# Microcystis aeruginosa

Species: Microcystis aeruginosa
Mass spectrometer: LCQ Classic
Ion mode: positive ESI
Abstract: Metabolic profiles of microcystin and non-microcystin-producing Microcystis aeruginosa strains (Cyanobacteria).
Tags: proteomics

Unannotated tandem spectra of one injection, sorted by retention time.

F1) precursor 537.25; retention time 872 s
518.1401: 100
507.9551: 25
519.1678: 16
509.0233: 15
492.1422: 13
450.8638: 11
491.0100: 8
489.7167: 5
435.0859: 5
266.1865: 5
371.8711: 4
451.8281: 4
199.8575: 4
405.4201: 4
418.0219: 4
466.0270: 4
291.7611: 4
422.7867: 3
479.9846: 3
462.1492: 3
492.8333: 3

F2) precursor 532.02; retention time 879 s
264.8530: 100
489.1179: 80
404.9304: 67
515.0686: 45
421.8297: 45
292.7671: 40
337.1371: 28
197.9246: 25
197.2461: 21
319.9653: 20
486.8174: 20
358.9856: 18
376.1528: 17
354.2235: 16
488.0810: 14
420.0377: 9
496.8802: 7
350.2900: 7

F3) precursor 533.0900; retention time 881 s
264.7548: 100
405.0390: 58
488.1318: 56
352.3242: 51
514.9460: 42
422.6568: 40
503.3639: 29
361.0056: 24
461.9141: 24
304.9577: 23
352.9429: 22
198.0024: 21
292.8979: 20
464.7510: 16
300.8881: 16
247.0757: 14
401.8814: 14
369.0592: 13
516.2087: 12
496.7979: 12
489.0062: 5

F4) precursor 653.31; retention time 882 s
495.9440: 100
539.9548: 52
496.9828: 47
540.8999: 29
378.8190: 10
453.2155: 9
518.1412: 8
520.1455: 7
594.0339: 6
521.4441: 6
404.9739: 3
606.9169: 3

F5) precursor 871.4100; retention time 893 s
593.1697: 100
533.2028: 34
594.1570: 25
592.3425: 24
534.1876: 13
574.8181: 5
585.7222: 3
596.9456: 3

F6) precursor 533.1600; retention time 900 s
264.8518: 100
514.9854: 57
196.9145: 43
488.9509: 22
197.8976: 21
489.9141: 14
504.9666: 13
447.9131: 12
421.9380: 12
516.0570: 11
292.3077: 11
336.8612: 8
293.0817: 7
487.9868: 6
375.9409: 5
449.5092: 4
349.9780: 3
266.1286: 3

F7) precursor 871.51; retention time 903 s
593.1523: 100
533.1707: 41
591.9661: 16
594.1013: 12
534.1699: 10
854.1005: 4
610.7532: 4

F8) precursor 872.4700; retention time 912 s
593.0408: 100
594.2180: 36
533.1870: 31
534.1526: 14
592.1021: 6
562.1213: 6
842.1556: 4
678.5510: 4

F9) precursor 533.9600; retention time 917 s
517.1443: 100
518.0884: 27
362.0485: 16
449.5488: 16
251.8223: 14
197.9329: 13
489.6891: 13
424.1610: 12
404.8856: 12
501.1653: 12
507.9951: 8
394.4199: 8
258.0614: 7
407.0618: 6
377.2167: 6
265.1830: 5
491.0441: 5
445.6963: 4
473.3190: 4

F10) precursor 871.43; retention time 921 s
593.1575: 100
533.1687: 32
592.0300: 10
594.1774: 10
534.2778: 9
854.1686: 3

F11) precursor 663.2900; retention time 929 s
592.0106: 100
548.0889: 31
592.9828: 7
644.9919: 5
549.2048: 3

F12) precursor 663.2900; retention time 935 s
592.0469: 100
548.1283: 32
592.9843: 12
516.2043: 7
503.1932: 4

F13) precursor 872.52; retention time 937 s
593.1321: 100
594.1633: 69
533.2017: 34
534.1897: 15
592.3881: 11
515.0742: 8
595.3323: 5

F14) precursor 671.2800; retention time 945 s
518.0629: 100
514.1155: 100
558.0645: 61
514.8715: 48
588.1223: 32
612.0645: 19
558.8781: 16
585.5457: 13
589.0382: 13
609.0000: 10
431.0367: 9
540.1361: 9
404.7753: 9
513.5012: 7
519.1167: 6

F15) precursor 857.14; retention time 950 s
745.2715: 100
700.1462: 98
701.2689: 78
613.4185: 40
652.9695: 34
839.1390: 34
744.0056: 26
682.1824: 24
785.2031: 21
610.9192: 21
798.0446: 21
404.8895: 21
519.7932: 17
751.4421: 17
285.2471: 16
585.7825: 13
726.2627: 9
727.2859: 7
720.1951: 7

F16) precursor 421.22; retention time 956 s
321.0029: 100
327.8094: 7
361.2343: 7
221.0238: 6
320.3812: 6
260.7739: 5
241.1648: 4
357.9348: 3

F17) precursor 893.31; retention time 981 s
539.1843: 100
614.9629: 88
540.0579: 15
574.5870: 15
294.8522: 14
613.9944: 14
620.7875: 9
807.7466: 8
538.2053: 8
698.7476: 7
649.9625: 6
766.8777: 5
553.3447: 5
825.3502: 4
578.4082: 4
570.0834: 3
756.6956: 3

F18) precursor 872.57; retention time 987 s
593.1215: 100
594.1744: 54
533.1221: 41
592.0619: 15
534.1362: 14
595.1746: 7

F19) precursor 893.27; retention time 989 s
539.1285: 100
614.8827: 72
613.7229: 15
502.1223: 10
828.1154: 7
577.2388: 6
541.8507: 6
615.7583: 6
565.7079: 5
622.3734: 5
580.5898: 4
582.2275: 4
564.8169: 4
578.1675: 4

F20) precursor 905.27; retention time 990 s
813.1301: 100
814.1650: 69
714.0779: 27
799.0966: 26
747.1710: 22
836.5490: 21
479.6576: 19
612.1664: 19
877.1042: 18
680.1672: 18
722.8928: 17
758.0153: 16
720.2328: 14
749.0021: 13
615.6401: 11
758.6222: 11
466.9272: 11
887.9429: 10
569.8186: 10
701.5636: 10
846.2333: 10
438.9156: 10
729.8966: 9
662.9402: 9
713.1870: 7
857.1198: 7
769.1953: 7
708.8363: 7
877.9502: 7
584.7151: 7
696.3293: 7
580.2491: 6
637.6948: 5
744.2603: 4
777.3523: 4

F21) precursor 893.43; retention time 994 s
539.2478: 100
614.8386: 56
756.6957: 20
541.9279: 12
613.8818: 10
615.9879: 9
540.1528: 7
583.8757: 6
662.7148: 6
538.4712: 6
582.4639: 6
580.7876: 6
550.3860: 5
766.4263: 5
580.1472: 5
569.9867: 4
874.2399: 4
683.4246: 3
543.0530: 3

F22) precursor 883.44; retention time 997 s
746.9299: 100
726.1058: 92
771.2087: 65
764.0481: 61
791.1562: 60
584.9595: 47
814.5437: 42
837.1410: 41
585.7764: 40
647.5820: 39
770.1342: 37
641.3232: 32
693.1627: 32
697.8406: 28
825.2156: 20

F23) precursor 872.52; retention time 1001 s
593.1560: 100
594.1875: 55
533.1504: 16
534.1592: 12
592.1853: 12
595.2885: 4

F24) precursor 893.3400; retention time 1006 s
539.1675: 100
614.9558: 63
614.0593: 23
570.1034: 6

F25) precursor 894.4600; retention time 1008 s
614.9275: 100
539.2585: 85
540.2435: 24
615.9998: 22
614.0842: 8
582.7388: 3

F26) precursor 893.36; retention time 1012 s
539.1875: 100
614.9564: 61
614.0520: 14
538.4666: 8
540.1091: 7
756.4336: 5
541.6887: 5
581.8219: 5
582.6775: 4
893.3529: 3

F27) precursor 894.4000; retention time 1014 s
614.9150: 100
539.2231: 76
540.1742: 44
613.9454: 17
615.8699: 15
571.2732: 4
582.4551: 4

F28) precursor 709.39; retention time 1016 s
552.0833: 100
595.9456: 41
597.0029: 31
473.8939: 24
681.3744: 16
326.7437: 15
515.7554: 14
575.5209: 13
529.8552: 12
502.9896: 12
428.7543: 11
572.0151: 10
553.2185: 9
586.1438: 9
521.7444: 9
594.1514: 8
671.3989: 8
578.7024: 8
472.7564: 8
586.7662: 8
448.1507: 7
545.2104: 6
378.9412: 5
561.0338: 5
573.2632: 5
509.2180: 4

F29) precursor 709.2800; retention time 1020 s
594.9980: 100
595.9778: 79
552.0386: 50
551.0620: 41
593.9980: 25
586.0134: 12
521.5122: 11
596.9448: 7
587.0964: 7
690.0922: 6
409.0732: 5
492.8941: 4
550.1307: 4
493.9221: 4
588.0270: 4
693.0093: 3

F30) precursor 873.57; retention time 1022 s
594.1780: 100
593.1555: 52
595.2181: 26
534.2000: 19
535.2096: 13
533.1436: 5
592.2322: 4
